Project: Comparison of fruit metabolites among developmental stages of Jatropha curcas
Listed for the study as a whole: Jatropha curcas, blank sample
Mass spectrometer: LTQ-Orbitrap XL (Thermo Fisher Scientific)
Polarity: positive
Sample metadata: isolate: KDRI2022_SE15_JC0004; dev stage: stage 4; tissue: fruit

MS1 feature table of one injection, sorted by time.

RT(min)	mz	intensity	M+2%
22.52	102.128	1.9e5	-
22.55	207.102	2.7e5	-
22.55	252.087	2.1e5	-
22.55	937.095	5.0e4	-
22.55	550.286	4.8e4	-
22.55	432.187	3.7e4	-
22.58	404.192	2.0e5	-
22.58	432.223	7.5e4	-
22.58	235.175	6.7e4	-
22.61	260.186	5.5e4	-
22.61	386.123	4.3e4	-
22.64	579.171	2.4e5	-
22.64	304.166	6.8e4	-
22.64	349.224	6.2e4	-
22.64	166.036	4.8e4	-
22.64	373.222	3.6e4	-
22.64	816.354	3.5e4	-
22.68	973.117	8.4e4	-
22.71	171.149	3.1e5	-
22.71	1160.164	7.8e4	21
22.71	328.321	7.3e4	-
22.77	415.449	4.1e4	-
22.80	443.097	3.3e5	-
22.80	811.063	2.5e5	10
22.80	273.076	6.1e4	-
22.84	998.111	2.0e5	15
22.87	742.125	7.3e4	-
22.87	211.169	6.0e4	-
22.90	569.186	1.5e5	-
22.90	522.291	6.9e4	-
22.90	463.123	6.3e4	-
22.93	415.699	3.3e4	-
22.96	618.290	3.4e5	-
22.96	412.202	3.7e4	-
23.00	1110.164	7.5e4	18
23.00	923.115	7.1e4	16
23.03	437.144	2.9e5	-
23.03	568.275	8.5e4	-
23.03	493.207	4.3e4	-
23.03	1124.143	3.5e4	-
23.06	375.238	8.6e4	-
23.09	321.108	8.2e4	-
23.09	213.185	4.4e4	-
23.09	843.089	4.0e4	-
23.09	534.936	3.4e4	-
23.12	699.171	6.6e4	-
23.12	1030.137	3.6e4	-
23.15	626.208	4.1e4	-
23.19	538.228	2.5e5	-
23.19	341.138	1.2e5	-
23.19	371.206	6.2e4	-
23.19	235.097	4.8e4	-
23.19	643.234	4.5e4	-
23.19	272.222	3.4e4	-
23.25	451.123	1.1e5	-
23.28	345.170	1.5e5	-
23.28	412.218	9.8e4	-
23.28	377.180	8.7e4	-
23.28	494.260	6.0e4	-
23.34	373.222	1.7e5	-
23.34	359.113	7.8e4	-
23.34	667.260	5.2e4	-
23.38	211.169	1.5e5	-
23.38	391.233	6.4e4	-
23.38	229.180	5.4e4	-
23.41	815.094	6.6e4	-
23.44	1002.143	6.8e4	25
23.44	314.269	5.2e4	-
23.44	970.401	4.2e4	-
23.47	766.328	5.9e4	-
23.47	361.165	3.8e4	-
23.53	343.118	5.9e4	-
23.53	378.249	5.3e4	-
23.53	196.154	4.9e4	-
23.57	291.098	8.6e4	-
23.60	969.398	8.8e4	-
23.60	380.228	8.5e4	-
23.60	331.154	6.2e4	-
23.60	328.139	4.9e4	-
23.60	363.201	4.7e4	-
23.60	201.149	4.6e4	-
23.60	165.127	3.4e4	-
23.63	424.233	6.1e4	-
23.63	415.198	6.0e4	-
23.63	311.113	3.7e4	-
23.66	296.243	6.5e4	-
23.66	385.165	4.5e4	-
23.66	207.102	3.5e4	-
23.69	177.034	2.8e5	-
23.69	342.300	6.9e4	-
23.69	539.227	6.1e4	-
23.69	592.275	4.1e4	-
23.69	251.185	3.7e4	-
23.73	1030.137	8.9e4	21
23.76	437.345	3.7e4	-
23.79	211.169	3.6e5	-
23.79	843.089	9.8e4	11
23.79	446.311	5.6e4	-
23.79	395.204	5.3e4	-
23.79	443.186	3.4e4	-
23.82	235.175	7.8e4	-
23.86	235.186	9.3e4	-
23.86	766.328	4.8e4	-
23.92	424.233	8.6e4	-
23.92	361.165	5.0e4	-
23.92	331.154	4.6e4	-
23.92	396.202	3.6e4	-
23.95	177.034	2.4e5	-
24.05	753.093	1.2e5	-
24.05	940.142	1.2e5	12
24.08	885.378	2.1e5	12
24.08	417.118	1.8e5	-
24.08	241.204	5.4e4	-
24.08	428.249	4.8e4	-
24.18	777.351	5.6e4	-
24.33	1026.142	1.8e5	17
24.33	1003.066	6.1e4	-
24.33	551.045	5.2e4	-
24.33	640.296	4.0e4	-
24.37	684.286	1.4e5	-
24.37	637.249	9.3e4	-
24.37	593.259	4.3e4	-
24.37	559.032	4.1e4	-
24.46	102.128	3.0e5	-
24.49	548.234	3.6e4	-
24.52	665.244	7.6e4	-
24.52	682.271	6.5e4	-
24.52	275.091	4.2e4	-
24.52	137.060	3.9e4	-
24.52	345.060	3.9e4	-
24.52	303.123	3.7e4	-
24.56	602.296	6.7e4	-
24.56	240.181	4.6e4	-
24.59	100.112	1.4e5	-
24.59	739.114	7.3e4	-
24.59	926.163	7.2e4	-
24.59	774.152	6.2e4	-
24.59	587.103	5.9e4	-
24.72	102.128	3.1e5	-
24.72	130.159	4.0e4	-
24.75	650.317	8.8e4	-
24.75	389.159	4.1e4	-
24.75	235.191	3.7e4	-
24.75	407.170	3.3e4	-
24.78	341.232	1.5e5	-
24.78	391.175	4.0e4	-
24.78	323.222	3.6e4	-
24.81	195.065	5.2e4	-
24.84	739.114	1.3e5	-
24.84	926.163	1.2e5	-
24.84	468.259	6.4e4	-
24.84	440.228	3.6e4	-
24.88	436.342	1.2e5	-
24.88	764.313	3.4e4	-
24.91	141.959	8.9e4	-
24.91	534.937	4.1e4	-
24.97	102.128	2.9e5	-
25.04	111.020	5.0e4	-
25.16	524.270	1.8e5	-
25.16	489.233	7.8e4	-
25.16	552.302	3.5e4	-
25.26	235.186	7.1e4	-
25.29	235.175	7.1e4	-
25.29	343.154	4.5e4	-
25.32	465.212	2.0e5	-
25.32	510.270	1.3e5	-
25.32	650.317	7.8e4	-
25.32	482.239	6.4e4	-
25.32	391.175	4.5e4	-
25.35	389.160	3.4e4	-
25.42	454.244	5.2e4	-
25.45	125.986	6.8e4	-
25.51	517.264	1.2e5	-
25.55	821.406	4.6e4	-
25.58	308.270	5.8e4	-
25.71	182.985	1.0e5	-
25.71	141.139	8.7e4	-
25.77	392.243	3.0e5	-
25.77	364.212	5.0e4	-
25.77	417.118	3.8e4	-
25.80	347.185	2.0e5	-
25.83	235.176	8.0e4	-
25.86	107.070	4.0e4	-
25.89	163.133	1.7e5	-
25.89	552.171	6.6e4	-
25.89	1063.469	4.8e4	-
25.93	1013.220	1.4e5	-
25.93	507.113	1.1e5	-
25.93	1030.247	1.1e5	-
25.93	293.547	7.9e4	-
25.93	689.114	6.4e4	-
25.93	301.533	5.0e4	-
25.93	529.095	4.9e4	-
25.93	577.077	4.8e4	-
25.93	1115.387	4.3e4	-
25.93	208.191	3.8e4	-
25.93	285.558	3.5e4	-
25.93	531.071	3.5e4	-
25.93	526.087	3.3e4	-
25.96	534.936	3.5e4	-
